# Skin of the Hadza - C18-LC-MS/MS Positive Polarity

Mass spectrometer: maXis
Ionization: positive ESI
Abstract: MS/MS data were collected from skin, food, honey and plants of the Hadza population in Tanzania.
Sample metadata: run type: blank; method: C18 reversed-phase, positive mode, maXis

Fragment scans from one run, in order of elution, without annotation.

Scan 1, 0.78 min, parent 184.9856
184.986 23
181.126 25
180.019 28
179.981 50
178.994 28
167.006 28
163.116 46
162.010 48
161.970 69
160.974 21
148.939 27
145.974 32
145.955 32
145.932 31
145.104 21
144.955 21
143.997 56
143.958 100
141.957 20
139.988 36
135.994 24
132.965 31
127.976 33
125.984 38
119.973 33
117.991 24
117.980 42
116.971 23
116.000 20
115.958 32
114.972 32
99.967 52
99.935 26
97.973 33
97.009 29
85.080 20

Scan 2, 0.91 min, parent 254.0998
254.099 90
248.925 28
239.142 31
237.133 45
235.983 45
230.928 59
224.875 5
223.981 16
223.770 9
221.148 37
217.017 66
213.008 30
207.213 46
203.980 27
198.929 59
197.977 31
195.100 25
173.105 35
172.098 100
126.974 35
109.103 44

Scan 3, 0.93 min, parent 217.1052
217.103 100
212.952 71
211.829 17
198.926 17
195.948 60
194.959 57
191.004 52
190.957 44
186.926 33
180.013 18
174.991 47
159.966 34
128.982 27
125.097 64
84.959 58

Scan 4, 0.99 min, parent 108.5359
106.033 100
98.514 66
97.515 53
97.048 12
97.028 77

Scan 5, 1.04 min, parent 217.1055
217.104 100
214.104 10
194.941 49
193.004 28
191.887 4
187.933 40
182.946 50
176.935 46
173.079 25
164.981 41
159.000 35
158.076 37
143.998 34
125.986 41
124.943 4

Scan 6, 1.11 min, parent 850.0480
850.038 50
844.996 26
810.004 29
809.510 10
809.001 22
808.475 10
807.993 100
798.804 5
754.893 29
727.108 13
725.881 21
694.821 20
694.312 35
687.321 20
675.979 26
655.965 29
583.968 23
567.988 22
563.975 22
562.741 19
543.969 21
523.957 12
461.989 34
461.007 23
381.892 18
371.091 37
357.950 20
327.990 35
288.000 14
261.785 14
255.944 33
248.919 15
245.933 23
227.059 32
206.996 18
125.037 26

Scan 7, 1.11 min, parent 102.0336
88.023 100
79.017 51

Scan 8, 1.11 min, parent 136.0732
136.073 100
133.061 9
122.938 37
115.047 78
113.034 57
100.951 60

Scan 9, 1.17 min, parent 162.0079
162.006 76
143.997 59
142.004 39
140.002 38
139.982 100
126.965 50
125.987 40
121.975 75
116.983 52
101.950 29
85.024 42
84.960 48

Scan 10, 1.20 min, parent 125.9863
106.123 17
106.021 66
102.968 60
99.001 70
85.016 9
84.958 100

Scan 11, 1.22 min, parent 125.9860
125.987 61
124.037 100
124.010 35
115.028 67
111.995 69
109.031 82
84.960 52

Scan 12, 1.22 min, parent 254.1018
254.101 99
241.081 11
239.149 45
230.947 24
213.918 30
200.993 6
173.130 53
172.099 100
137.044 5
131.076 47
99.998 39
98.985 49
87.045 41
77.024 5

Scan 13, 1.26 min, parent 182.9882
177.982 17
167.021 49
163.042 45
159.969 78
158.983 36
150.979 23
143.996 22
142.161 21
141.961 100
140.966 26
140.950 20
101.947 30
98.981 28
97.968 31

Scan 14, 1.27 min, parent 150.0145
150.015 100
141.127 16
139.981 63
132.903 30
132.005 74
122.025 65
110.009 31
88.016 32

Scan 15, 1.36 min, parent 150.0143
150.017 77
139.981 19
131.999 64
130.975 63
128.016 31
116.998 50
89.061 100

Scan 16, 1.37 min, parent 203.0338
180.018 44
163.024 29
162.007 100
156.170 24
145.048 39
144.993 35
144.969 52
144.002 41
141.051 33
116.067 31
101.944 28
84.956 29

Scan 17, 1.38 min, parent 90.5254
90.524 36
88.524 14
88.023 100
81.518 14
79.517 17
79.018 50

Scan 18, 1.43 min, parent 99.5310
96.013 100
88.021 97
83.095 62

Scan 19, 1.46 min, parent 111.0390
100.032 45
99.021 22
97.027 100
92.118 25
91.026 38
88.023 57
79.016 46

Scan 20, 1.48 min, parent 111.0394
100.020 52
99.010 51
98.965 14
97.027 43
88.022 100
77.996 32

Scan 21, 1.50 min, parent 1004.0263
985.053 11
946.146 11
945.063 10
944.993 64
944.177 17
944.005 100
925.008 11
921.990 15
896.532 8
883.566 19
857.929 16
842.122 19
805.094 6
782.626 19
744.594 13
727.710 8
674.962 22
648.897 13
607.370 17
598.850 13
451.474 24
192.943 19
143.048 13

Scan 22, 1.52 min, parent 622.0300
622.021 100
596.021 12
589.008 16
549.864 19
540.008 32
533.838 15
533.121 27
514.480 17
496.826 11
461.784 15
415.943 19
413.982 14
400.387 15
393.960 16
391.970 12
371.964 17
358.830 21
352.934 15
332.934 15
331.955 18
311.944 13
309.950 22
292.923 21
287.943 14
284.928 12
274.929 18
269.928 18
252.931 19
248.912 18
247.963 17
246.922 19
232.927 21
227.989 17
222.982 13
212.913 21
139.048 23

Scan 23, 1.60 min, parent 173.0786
173.077 71
150.161 10
150.014 73
144.960 35
131.997 30
114.092 100

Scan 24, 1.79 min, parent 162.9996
145.096 37
143.994 57
141.876 20
139.983 78
133.916 41
128.054 74
125.993 43
120.978 24
113.967 61
84.960 100

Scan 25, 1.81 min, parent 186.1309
180.022 47
177.012 25
172.918 39
172.202 16
172.098 31
172.025 39
164.118 34
163.145 45
163.117 100
163.001 41
162.018 47
161.967 23
159.010 34
157.997 45
145.120 58
145.102 36
143.999 40
138.136 52
125.988 41
125.966 50
117.998 34
116.968 32
99.060 25

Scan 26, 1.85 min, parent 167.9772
167.976 100
152.097 23
151.120 14
151.037 9
149.965 28
144.967 24
143.995 16
141.978 15
133.980 16
126.952 18
126.037 21
125.953 15
111.021 24
109.936 17
108.958 7
107.952 16
107.084 17
105.962 16
98.949 18
85.961 24
84.959 20

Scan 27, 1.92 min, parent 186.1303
186.129 43
181.128 26
179.982 16
164.109 8
164.036 26
163.116 100
162.015 32
159.992 31
149.983 6
146.107 29
145.103 37
144.003 36
140.032 26
128.099 27
126.988 24
125.988 26
114.085 22
97.963 27
84.960 23
84.957 29

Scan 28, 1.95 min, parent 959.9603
959.956 100
958.026 21
957.961 31
957.736 12
941.489 22
922.020 23
918.124 15
879.885 26
855.424 26
844.845 26
823.599 23
789.972 22
781.995 9
766.341 30
763.102 15
705.182 4
701.929 32
689.788 34
688.029 4
679.674 18
657.227 34
633.720 38
615.850 14
599.837 30
594.391 38
591.742 34
503.981 4
498.582 12
478.831 35
464.822 14
450.320 54
342.925 34
337.129 34
229.920 21
195.898 4
141.994 4

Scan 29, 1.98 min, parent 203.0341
194.995 47
186.959 40
181.018 48
180.956 49
180.019 50
179.973 31
173.996 35
162.063 55
162.010 94
161.989 37
160.989 72
158.988 75
152.026 63
143.995 100
140.037 20
121.977 63
101.954 44

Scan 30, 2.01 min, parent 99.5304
98.028 42
97.027 100
96.013 66
88.020 23
82.015 59
80.993 16
